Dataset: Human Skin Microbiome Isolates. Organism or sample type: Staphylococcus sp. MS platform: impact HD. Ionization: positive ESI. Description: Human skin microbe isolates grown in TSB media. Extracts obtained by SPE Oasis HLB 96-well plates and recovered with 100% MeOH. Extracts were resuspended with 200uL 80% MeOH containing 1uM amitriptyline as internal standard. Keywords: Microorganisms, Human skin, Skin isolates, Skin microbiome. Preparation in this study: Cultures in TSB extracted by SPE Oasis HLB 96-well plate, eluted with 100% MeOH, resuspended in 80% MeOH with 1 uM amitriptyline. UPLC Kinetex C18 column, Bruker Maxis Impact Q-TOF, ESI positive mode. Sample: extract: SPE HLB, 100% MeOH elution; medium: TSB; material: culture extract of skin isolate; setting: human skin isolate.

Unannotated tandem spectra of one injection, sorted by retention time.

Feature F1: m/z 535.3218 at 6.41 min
535.3214:100; 480.2591:2; 479.2563:10; 423.1924:1; 405.1870:1; 282.2664:1

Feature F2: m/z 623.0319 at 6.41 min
623.0317:82; 558.0151:31; 541.0068:10; 540.0038:100; 477.9847:40; 475.9891:23; 457.9773:6; 455.9820:19; 415.9659:13; 413.9699:15; 393.9625:22; 373.9562:4; 353.9454:6; 351.9497:9; 331.9435:12; 291.9247:4; 290.9139:4; 289.9289:8

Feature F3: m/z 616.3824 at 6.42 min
616.3815:91; 562.3331:8; 560.3145:7; 558.0145:36; 540.0038:100; 477.9853:37; 475.9873:30; 457.9778:7; 455.9834:22; 415.9641:11; 413.9709:16; 393.9626:23; 351.9484:10; 331.9410:11; 329.9428:7; 291.9248:5; 289.9286:7; 287.9326:5

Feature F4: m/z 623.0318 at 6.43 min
623.0321:76; 558.0154:31; 541.0075:9; 540.0039:100; 477.9853:38; 475.9884:22; 457.9791:7; 455.9832:19; 415.9652:13; 413.9704:17; 393.9633:24; 353.9459:5; 351.9506:9; 331.9427:14; 329.9462:5; 290.9137:5; 289.9300:8; 269.9217:5

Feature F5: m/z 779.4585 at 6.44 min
779.4594:100; 725.4008:1; 724.4107:2; 723.3952:5; 649.3253:1; 523.4637:2; 429.1937:1; 390.1632:1; 266.1299:1; 123.0104:1

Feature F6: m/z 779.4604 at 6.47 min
779.4579:100; 777.5275:3; 724.3954:2; 723.4015:3; 537.4943:3; 524.4973:3; 524.4631:3; 523.4669:11; 211.1248:3

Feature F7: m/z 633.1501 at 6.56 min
633.1498:100; 361.0176:7; 360.0179:5; 358.0599:7; 357.0587:21; 356.0595:18; 355.0607:11; 301.0483:9; 300.0471:7; 299.0484:13; 286.9916:8; 285.9977:7; 284.9938:9; 227.0248:5; 226.0251:8; 225.0398:12; 224.0459:6; 223.0447:15

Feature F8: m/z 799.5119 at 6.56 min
799.5120:100; 797.5016:3; 665.4200:2; 664.4109:6; 663.4070:19; 579.3486:2; 578.3604:2; 504.2726:2; 489.2975:8; 488.2922:23; 430.1969:2; 408.2353:9; 407.2337:36; 360.2011:2; 280.1445:2; 279.1402:14; 219.1009:2; 151.0462:5

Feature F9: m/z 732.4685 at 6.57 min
732.4677:100; 730.4536:26; 677.4080:2; 676.4019:6; 674.3882:2

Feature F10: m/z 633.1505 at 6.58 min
633.1480:100; 361.0150:10; 358.0604:10; 357.0582:30; 356.0610:16; 355.0598:19; 301.0449:18; 300.0504:9; 299.0479:7; 286.9938:11; 285.9987:10; 284.9948:14; 266.9830:5; 225.0250:14; 224.0440:9; 223.0451:18; 167.0286:5; 73.0088:6

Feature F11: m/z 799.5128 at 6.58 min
799.5113:100; 797.5039:1; 665.4233:2; 664.4129:5; 663.4101:13; 652.4276:2; 578.3503:3; 577.3416:2; 503.2695:2; 489.2968:8; 488.2943:29; 409.2395:2; 408.2363:10; 407.2338:32; 360.2049:2; 279.1424:9; 219.1021:2; 151.0461:3

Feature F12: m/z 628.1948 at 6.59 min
625.0378:12; 372.0921:13; 371.0933:14; 360.0179:12; 359.0186:32; 357.0591:23; 356.0601:40; 355.0592:100; 300.0507:20; 299.0493:53; 286.9964:10; 285.9964:11; 284.9966:57; 281.0347:15; 266.9855:16; 225.0240:37; 224.0461:12; 223.0446:63

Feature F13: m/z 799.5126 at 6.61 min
799.5123:100; 665.4213:3; 664.4128:6; 663.4056:14; 652.4301:4; 578.3486:6; 577.3511:6; 504.2742:5; 503.2736:6; 489.3005:7; 488.2960:37; 429.1988:6; 408.2377:8; 407.2323:46; 360.2034:4; 279.1417:7; 219.1054:3; 151.0476:4

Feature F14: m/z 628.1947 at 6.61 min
625.0421:14; 371.0934:17; 359.0198:26; 357.0587:31; 356.0607:41; 355.0593:100; 341.0066:12; 300.0495:14; 299.0504:52; 286.9935:14; 285.9960:13; 284.9953:53; 277.1276:19; 266.9836:20; 225.0234:26; 224.0450:22; 223.0442:66; 73.0078:12

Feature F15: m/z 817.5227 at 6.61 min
817.5228:100; 815.5363:1; 814.5169:2; 813.5253:1; 762.4615:1; 761.4620:4; 674.3992:1; 651.4103:1; 645.4048:2; 617.3315:1; 437.1912:1

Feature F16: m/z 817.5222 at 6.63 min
817.5218:100; 815.5339:1; 815.5009:1; 814.5353:2; 813.5143:1; 762.4661:1; 761.4601:2; 743.4442:1; 646.4052:1; 645.4014:1; 407.2264:1; 284.7998:1

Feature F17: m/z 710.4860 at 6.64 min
708.9655:29; 708.4699:33; 404.2013:28; 394.1389:29; 386.1866:44; 377.1299:24; 376.1303:97; 374.1149:52; 358.1892:27; 358.1171:33; 348.1351:58; 330.1220:91; 312.1106:40; 302.1262:75; 286.1286:50; 284.1133:100; 256.1204:22; 194.9797:26

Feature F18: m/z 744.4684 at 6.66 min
744.4686:100; 691.4278:1; 690.4081:1; 689.4066:2; 688.4063:7; 632.3406:1; 614.3378:1; 194.9811:3

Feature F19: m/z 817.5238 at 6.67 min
817.5230:100; 815.5354:2; 814.5300:4; 813.5270:3; 762.4645:1; 761.4622:2; 664.4272:2; 651.4059:2; 645.4182:2; 578.3574:1; 407.2331:2; 284.8019:1

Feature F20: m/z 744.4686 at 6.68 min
744.4683:100; 690.4176:1; 689.4034:2; 688.4045:6; 632.3400:1; 614.3326:1; 194.9806:1

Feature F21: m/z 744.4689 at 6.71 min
744.4693:100; 691.4202:1; 690.4202:2; 689.4072:2; 688.4056:7; 614.3312:1; 194.9812:2

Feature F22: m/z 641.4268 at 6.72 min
391.2036:21; 335.1382:26; 317.1254:86; 307.0682:86; 289.1289:87; 279.0716:74; 275.1131:54; 263.0756:99; 261.0602:79; 245.0641:22; 243.0480:37; 235.0778:44; 233.0627:100; 219.0464:67; 217.0658:31; 215.0505:69; 189.0679:23; 187.0528:42

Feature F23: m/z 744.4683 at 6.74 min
744.4685:100; 691.4302:1; 690.4191:3; 689.4127:2; 688.4042:6; 663.4172:1; 632.3453:1; 390.1479:1; 362.1481:1; 360.2046:1; 194.9799:3

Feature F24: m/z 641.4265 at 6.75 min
391.2022:27; 363.2058:19; 335.1385:18; 317.1266:84; 307.0679:51; 289.1295:100; 279.0724:40; 275.1128:32; 263.0756:40; 261.1334:16; 261.0593:60; 243.0477:35; 235.0782:31; 233.0627:75; 219.0456:35; 217.0656:17; 215.0507:77; 187.0524:39

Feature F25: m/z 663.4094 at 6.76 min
663.4091:100; 609.3511:1; 608.3494:3; 607.3456:8; 551.2832:1; 534.2736:1; 533.2700:1; 523.4701:1; 521.3044:1; 407.2342:1; 280.1464:1; 279.1423:4; 151.0472:1

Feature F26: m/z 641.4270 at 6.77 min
391.2026:27; 363.2074:29; 317.1259:91; 307.0677:44; 290.1338:23; 289.1302:95; 279.0708:38; 275.1140:24; 263.0762:41; 261.1319:25; 261.0595:63; 243.0477:35; 235.0787:25; 233.0630:71; 219.0461:32; 217.0664:32; 215.0499:100; 187.0536:46

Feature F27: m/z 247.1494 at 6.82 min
165.0893:8; 154.0459:8; 148.0600:24; 125.0585:9; 124.0568:100; 120.0498:19; 107.0290:7; 103.0212:5; 98.0269:6; 83.0253:8

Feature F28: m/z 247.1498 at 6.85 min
165.0871:6; 154.0471:9; 148.0605:28; 125.0579:8; 124.0573:100; 120.0510:11; 107.0265:5; 103.0210:4; 83.0229:6

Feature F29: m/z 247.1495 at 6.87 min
165.0884:7; 154.0452:9; 149.0651:5; 148.0602:22; 125.0614:5; 124.0569:100; 120.0496:12

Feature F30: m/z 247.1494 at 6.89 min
165.0884:8; 154.0462:11; 153.0395:5; 148.0607:27; 125.0584:4; 124.0567:100; 120.0500:24; 107.0273:8; 98.0263:7
